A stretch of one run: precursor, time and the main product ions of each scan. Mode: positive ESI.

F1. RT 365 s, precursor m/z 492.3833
254.245 100
255.248 23
448.360 15
451.191 4
492.388 21

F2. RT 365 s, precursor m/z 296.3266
81.072 1
93.068 1
97.065 1
121.100 2
135.113 1
149.128 1
161.142 1
167.107 1
179.142 4
181.151 1
235.167 1
249.218 1
277.215 15
278.218 4
294.236 1
296.329 100

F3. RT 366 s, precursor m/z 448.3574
111.114 8
127.113 6
231.219 8
236.169 8
254.246 100
255.246 24
296.043 4
299.226 9
300.750 4
303.227 13
307.241 8
337.152 12
361.163 9
366.166 7
373.171 9
377.190 7
378.202 6
407.174 4
410.069 4
429.309 6
429.401 8
446.282 10
448.359 15

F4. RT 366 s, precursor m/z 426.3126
85.100 14
105.036 19
107.967 15
177.114 16
188.131 12
201.163 18
217.174 20
265.167 12
277.086 14
281.234 9
298.727 16
311.939 10
315.177 37
316.187 21
321.117 9
322.307 13
323.312 10
341.284 12
356.241 15
368.346 11
369.081 11
375.199 15
381.101 9
392.274 9
418.799 13
424.220 11
424.356 11
426.312 100

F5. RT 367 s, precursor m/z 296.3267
82.075 1
83.073 2
93.074 1
99.079 2
105.068 1
107.083 1
123.120 1
149.132 1
151.116 2
163.110 1
163.144 1
171.116 1
176.120 2
179.141 2
179.166 1
183.098 1
189.125 1
203.139 1
237.911 1
241.198 1
241.229 1
245.214 1
259.204 1
260.054 1
277.213 10
278.219 1
279.226 1
296.328 100

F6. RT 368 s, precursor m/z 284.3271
85.098 2
97.099 3
135.118 2
169.158 2
171.056 2
173.136 1
186.097 2
202.119 2
225.008 2
225.124 2
237.215 2
246.231 2
265.193 1
265.246 1
282.315 15
284.328 100

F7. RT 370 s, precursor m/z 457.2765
89.061 6
133.086 10
151.103 5
195.122 18
196.122 6
332.132 4
377.326 100
378.325 26
379.329 5
439.335 4
454.340 6

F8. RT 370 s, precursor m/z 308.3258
93.067 1
109.099 1
111.117 1
121.013 2
137.099 1
173.130 1
203.125 1
264.243 2
275.243 1
289.208 1
291.267 1
308.328 100

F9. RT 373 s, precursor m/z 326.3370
183.111 10
207.206 11
265.219 7
267.268 96
268.273 20
299.309 10
324.353 27
326.341 100

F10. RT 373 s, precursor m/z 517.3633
87.043 14
88.047 22
100.106 18
162.987 15
182.077 25
186.188 15
227.206 20
227.242 19
231.106 15
239.144 31
241.110 20
271.162 14
275.200 14
314.123 15
357.274 15
395.209 16
403.242 25
421.351 36
437.232 17
438.379 100
439.376 38
464.835 16
468.300 20
501.273 19
503.297 15
514.376 23
515.291 14
515.366 45

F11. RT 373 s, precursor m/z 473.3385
133.085 4
139.050 2
151.070 4
187.108 2
207.147 2
219.129 2
221.134 3
229.153 2
229.191 2
241.202 2
249.163 2
250.182 3
277.213 5
351.258 2
356.232 2
359.211 3
360.204 2
371.236 2
377.324 13
378.323 5
394.352 5
453.346 2
455.297 2
455.352 2
470.787 2
471.329 4
471.425 2
473.343 100

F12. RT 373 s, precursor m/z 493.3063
125.129 7
147.102 9
199.166 7
215.182 7
227.199 8
229.247 7
254.253 9
283.174 7
298.230 7
302.910 8
333.201 8
333.309 8
357.283 6
367.171 9
377.222 8
392.775 7
397.291 7
406.740 6
415.278 10
420.335 9
421.208 8
428.284 13
449.202 7
451.203 14
452.210 8
478.386 6
489.803 10
493.311 100

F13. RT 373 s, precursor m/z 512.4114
131.109 12
132.072 16
183.169 14
185.090 16
185.186 12
188.125 11
191.124 18
207.020 10
211.128 10
221.128 14
228.119 15
237.082 11
284.233 14
287.237 9
308.119 12
311.217 11
325.213 10
331.135 11
335.278 14
369.242 14
397.765 11
403.224 15
407.322 10
431.245 18
437.241 13
495.385 30
496.395 15
512.415 100

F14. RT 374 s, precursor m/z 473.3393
125.121 2
127.113 2
149.095 2
177.117 2
195.119 4
211.936 2
219.173 2
227.126 2
227.200 10
228.199 3
232.123 2
263.111 2
301.161 2
307.140 2
327.222 2
359.206 2
377.328 9
378.325 3
394.206 3
394.350 5
394.390 2
411.330 2
427.300 2
453.374 2
455.343 5
470.266 2
471.321 4
473.342 100

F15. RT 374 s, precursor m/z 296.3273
95.049 3
151.144 3
187.238 1
189.125 5
213.155 2
239.235 7
240.084 4
249.217 4
257.243 4
277.218 17
296.329 100

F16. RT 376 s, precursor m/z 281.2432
98.100 27
109.104 20
125.099 28
125.139 25
149.132 31
161.126 13
165.131 20
167.175 26
179.141 23
179.169 30
183.139 27
207.135 22
207.170 25
226.198 21
241.111 17
245.225 100
246.228 10
263.235 38

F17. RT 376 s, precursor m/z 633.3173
131.067 2
133.085 4
135.107 3
142.174 2
265.102 3
283.116 3
289.215 3
306.233 2
335.117 2
353.717 3
403.714 2
427.223 2
501.248 2
513.377 11
514.385 8
516.288 2
519.873 2
548.303 2
553.428 8
554.422 4
591.087 2
613.450 2
613.486 5
630.391 2
630.473 19
631.409 2
631.482 10
633.324 100

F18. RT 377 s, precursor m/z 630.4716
89.061 6
117.090 5
133.084 25
138.032 5
177.114 8
203.125 6
203.161 5
221.142 11
249.163 5
276.149 7
277.094 7
295.178 7
433.248 5
455.283 10
459.275 6
503.325 6
513.375 23
514.382 5
553.358 7
553.420 20
567.318 5
569.244 5
613.461 7
614.447 9
627.302 12
628.303 11
628.443 7
630.476 100

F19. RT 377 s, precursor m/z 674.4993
145.119 6
177.110 8
229.200 5
265.108 5
269.143 6
277.094 6
277.120 5
287.251 5
315.148 5
339.192 7
379.307 5
382.245 5
395.265 5
399.247 6
452.253 5
545.265 13
557.401 15
573.404 6
575.410 100
576.414 48
577.414 12
597.463 9
598.454 7
671.368 6
672.329 8
672.487 5
672.945 8
674.504 36

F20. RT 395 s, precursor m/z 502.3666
89.060 8
90.063 6
121.061 4
125.095 4
133.085 13
147.078 9
165.090 9
177.114 6
209.114 7
247.202 18
248.211 4
280.186 5
287.708 5
291.227 10
292.237 5
293.235 5
359.204 39
360.217 5
463.280 6
467.203 4
485.346 100
486.347 40
499.334 11
500.803 6
502.372 97

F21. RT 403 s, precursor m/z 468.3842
89.060 14
113.134 5
117.082 5
133.084 21
134.090 7
147.101 8
151.145 4
177.112 11
283.180 6
284.177 7
411.317 4
451.362 100
452.361 44
453.375 8
468.382 56

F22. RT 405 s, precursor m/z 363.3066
89.059 39
133.087 31
155.097 16
195.120 93
241.140 19
249.201 11
262.842 14
279.943 5
281.239 16
284.328 13
285.200 13
325.276 13
327.263 8
363.303 100

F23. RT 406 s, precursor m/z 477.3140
89.058 3
131.064 2
133.087 3
147.101 3
153.016 3
159.115 2
165.092 2
177.108 5
186.084 2
199.092 3
211.133 2
265.167 2
270.130 2
282.268 4
293.066 2
360.300 2
367.269 2
367.878 4
383.327 2
384.232 3
391.213 3
397.209 3
399.313 3
408.246 2
455.167 2
475.306 16
475.800 13
477.316 100

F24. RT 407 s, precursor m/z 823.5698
145.118 1
201.192 1
224.088 1
228.120 1
229.120 1
233.162 1
247.207 1
273.132 2
312.359 7
313.354 1
371.248 1
471.386 1
501.696 2
523.273 1
641.148 1
647.852 2
658.182 1
703.487 1
704.498 2
732.466 1
781.566 1
796.683 1
819.527 3
819.629 3
820.026 2
820.490 1
820.613 3
823.574 100

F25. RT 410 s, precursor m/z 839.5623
93.061 4
129.087 3
133.085 5
228.122 3
275.234 3
313.366 5
355.233 5
392.313 4
403.017 3
470.257 4
479.365 3
487.004 4
493.938 3
520.265 4
544.336 3
577.265 4
596.331 4
636.390 4
658.488 2
730.704 3
752.535 3
769.506 3
779.395 3
779.550 4
835.613 3
836.640 3
837.554 18
839.570 100

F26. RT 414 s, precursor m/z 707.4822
110.063 3
133.086 2
161.118 3
182.061 2
189.152 2
205.097 2
219.154 2
229.197 2
267.783 2
274.240 2
277.206 2
277.237 2
291.229 2
321.242 2
355.232 2
359.284 3
380.371 3
443.725 2
530.381 2
540.099 2
542.352 2
559.636 3
583.547 2
633.437 2
704.530 2
705.098 2
705.481 4
707.491 100

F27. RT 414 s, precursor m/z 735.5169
99.077 1
115.113 1
121.067 1
173.159 1
204.136 1
221.134 1
233.200 1
266.171 1
291.215 1
312.358 1
320.797 1
326.108 1
349.006 1
497.193 1
528.840 1
619.429 1
620.443 1
676.480 1
698.303 1
702.418 1
706.890 1
711.280 1
711.377 1
731.567 1
732.554 2
733.578 1
733.914 1
735.519 100

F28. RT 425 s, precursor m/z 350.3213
89.077 6
107.060 16
133.084 16
151.097 71
184.889 7
219.920 14
280.065 11
293.235 16
313.895 8
322.972 13
333.301 100
334.297 22
336.188 5

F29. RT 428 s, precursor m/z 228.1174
163.963 8
185.236 9
186.071 10
228.118 100

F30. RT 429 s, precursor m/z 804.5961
89.061 7
118.093 7
128.073 8
133.086 13
161.123 10
174.120 9
178.110 7
228.109 7
252.082 6
254.247 8
256.121 9
287.154 6
362.137 7
367.213 7
398.240 7
441.260 6
477.214 8
491.284 6
493.303 8
500.339 6
504.829 7
535.340 6
591.346 7
592.375 7
747.527 7
801.050 6
802.451 7
804.602 100

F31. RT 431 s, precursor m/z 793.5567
133.089 1
215.057 2
219.186 1
221.075 1
228.121 2
241.140 1
251.039 1
285.276 1
320.026 1
358.184 1
434.693 1
466.306 1
484.955 1
622.387 1
667.416 1
677.509 1
693.494 1
714.462 1
722.519 1
735.406 1
755.379 1
789.613 1
790.553 1
790.616 2
791.559 1
791.595 1
791.997 2
793.566 100

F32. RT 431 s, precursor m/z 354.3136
99.059 18
101.077 7
102.053 7
111.062 8
113.081 14
142.121 6
145.106 5
147.081 6
188.125 6
228.122 22
238.976 6
251.046 10
270.321 10
293.259 6
295.286 6
313.288 31
314.298 7
315.292 8
318.117 5
318.284 6
331.300 33
332.310 12
333.286 7
338.330 7
352.308 6
352.347 5
352.393 16
354.317 100

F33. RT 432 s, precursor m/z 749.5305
101.097 1
151.113 1
161.078 1
230.137 1
233.177 1
246.148 1
259.116 1
272.063 1
290.243 1
355.255 1
363.141 1
464.298 1
539.861 1
559.068 1
565.112 1
621.322 1
622.759 1
624.123 1
693.398 1
700.480 1
723.475 1
745.582 1
745.982 1
746.520 1
747.478 1
747.530 2
747.626 1
749.536 100

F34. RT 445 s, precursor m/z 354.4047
99.060 1
131.082 1
148.090 1
181.191 1
185.860 1
186.218 2
188.126 1
188.876 1
212.244 1
214.254 2
228.121 5
261.228 1
295.290 1
296.294 1
301.032 1
311.275 1
313.255 1
313.291 3
313.326 1
314.310 1
320.014 1
331.301 6
332.301 1
336.222 1
349.301 1
352.293 1
352.380 1
354.406 100

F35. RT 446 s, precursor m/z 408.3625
85.102 6
133.087 8
134.090 5
139.989 5
151.098 10
177.109 9
195.122 34
196.122 5
213.220 6
221.139 9
328.947 7
347.314 9
348.320 7
389.318 6
391.340 100
392.347 19
393.353 6

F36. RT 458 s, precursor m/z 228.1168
137.103 9
186.946 7
210.104 3
211.126 2
228.119 100

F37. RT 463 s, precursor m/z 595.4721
85.099 27
89.060 53
99.121 18
131.109 61
131.125 24
147.105 19
149.120 20
161.116 31
177.113 37
219.159 24
229.120 18
240.005 19
241.149 18
257.243 100
258.247 33
301.283 52
319.260 21
327.761 17
345.295 24
364.310 18
369.300 19
403.337 42
407.991 18
447.266 19
515.379 17
593.379 69
593.661 18
595.468 58

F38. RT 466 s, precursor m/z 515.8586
103.074 30
125.058 41
127.148 39
133.087 100
133.143 37
150.078 43
176.132 46
179.141 47
185.152 39
195.073 30
196.862 32
210.114 45
228.108 51
229.164 41
241.039 38
291.078 31
303.237 43
313.244 29
357.336 39
375.281 52
386.296 31
391.303 38
395.218 40
441.386 35
508.114 39
513.366 39
514.348 35
515.861 39

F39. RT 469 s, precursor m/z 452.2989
86.108 4
89.060 7
99.117 3
113.131 4
133.085 8
134.083 3
146.100 3
177.122 4
178.944 3
199.121 4
203.063 4
207.135 3
221.132 4
239.147 3
266.992 3
269.286 3
269.725 4
319.283 2
327.199 2
329.173 3
331.167 3
377.219 5
396.126 4
414.292 3
441.306 5
442.300 3
450.790 4
452.304 100

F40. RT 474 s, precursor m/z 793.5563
177.117 7
185.183 8
213.916 4
227.193 3
255.157 5
268.031 5
445.282 3
447.302 4
482.269 4
493.772 2
585.388 4
616.573 2
635.405 4
642.721 3
668.772 5
671.414 4
674.443 5
675.510 7
725.004 7
734.518 3
760.184 4
772.743 6
777.593 2
782.069 6
789.518 11
790.618 6
791.537 10
793.564 100

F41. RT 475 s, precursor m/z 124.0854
123.091 20
124.087 100

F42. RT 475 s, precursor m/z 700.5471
101.056 10
125.129 16
127.147 12
133.037 14
133.086 33
180.098 10
219.161 10
221.149 10
228.125 31
229.124 10
279.201 13
281.052 12
302.273 10
303.240 12
306.285 12
309.201 14
320.022 11
349.174 10
357.194 11
477.277 10
492.451 11
588.503 13
625.812 13
642.390 12
664.441 12
683.540 12
698.578 14
700.554 100

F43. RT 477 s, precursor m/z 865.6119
119.953 1
170.203 1
173.122 2
189.105 2
197.060 1
228.162 1
272.261 1
292.240 1
314.022 1
374.050 2
420.743 1
421.330 1
464.836 1
542.121 1
559.133 1
563.265 1
603.018 1
661.394 1
695.491 1
718.139 1
783.029 1
822.321 1
838.830 1
861.664 1
862.544 1
862.648 1
863.600 19
865.622 100

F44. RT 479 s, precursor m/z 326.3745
80.947 12
85.097 12
245.883 7
261.917 9
262.058 6
284.278 2
324.251 8
324.322 19
326.379 100

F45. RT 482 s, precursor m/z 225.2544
85.100 100
85.944 5
99.108 17
99.121 23
127.159 26
131.907 18
137.960 21
140.111 25
155.975 20
182.962 56
200.969 16
200.990 20

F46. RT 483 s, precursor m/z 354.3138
99.064 6
101.043 3
111.067 4
117.073 3
128.092 4
131.090 8
132.097 3
143.081 3
152.086 4
168.115 5
172.111 3
216.917 3
262.041 3
284.038 3
284.290 5
287.214 3
295.275 5
295.309 3
295.853 3
308.052 5
313.294 22
314.292 9
331.303 63
332.305 16
332.333 4
336.309 7
352.337 4
354.317 100

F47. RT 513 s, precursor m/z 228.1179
138.972 14
228.121 100

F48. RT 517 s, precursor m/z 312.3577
85.106 2
127.160 2
141.164 1
169.190 2
228.125 2
244.098 1
246.112 1
268.298 2
312.361 100

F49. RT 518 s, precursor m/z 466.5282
100.078 1
117.087 1
159.138 1
185.129 1
191.125 1
195.128 1
214.253 2
228.120 1
233.168 2
238.080 1
240.013 1
242.285 1
255.262 1
298.079 2
298.343 3
314.326 2
354.997 1
398.037 1
404.375 2
405.005 1
412.889 1
422.961 1
439.947 2
447.402 6
448.401 2
449.406 1
464.384 1
466.533 100

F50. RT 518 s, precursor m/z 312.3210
111.118 3
123.111 3
218.871 2
228.117 3
257.267 2
310.326 2
312.324 100

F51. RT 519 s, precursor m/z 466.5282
89.064 1
133.089 1
145.046 1
175.151 1
194.017 1
214.251 1
222.896 2
249.145 1
264.003 1
270.321 1
293.222 1
296.328 1
298.145 1
298.348 1
339.254 1
381.335 1
382.333 1
402.979 1
403.264 1
426.267 1
446.243 1
447.409 1
458.274 1
466.534 100

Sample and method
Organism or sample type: Homo sapiens
Acquired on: maXis
Preparation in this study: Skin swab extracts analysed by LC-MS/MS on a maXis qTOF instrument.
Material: skin swab extract
Dataset: skin swabs
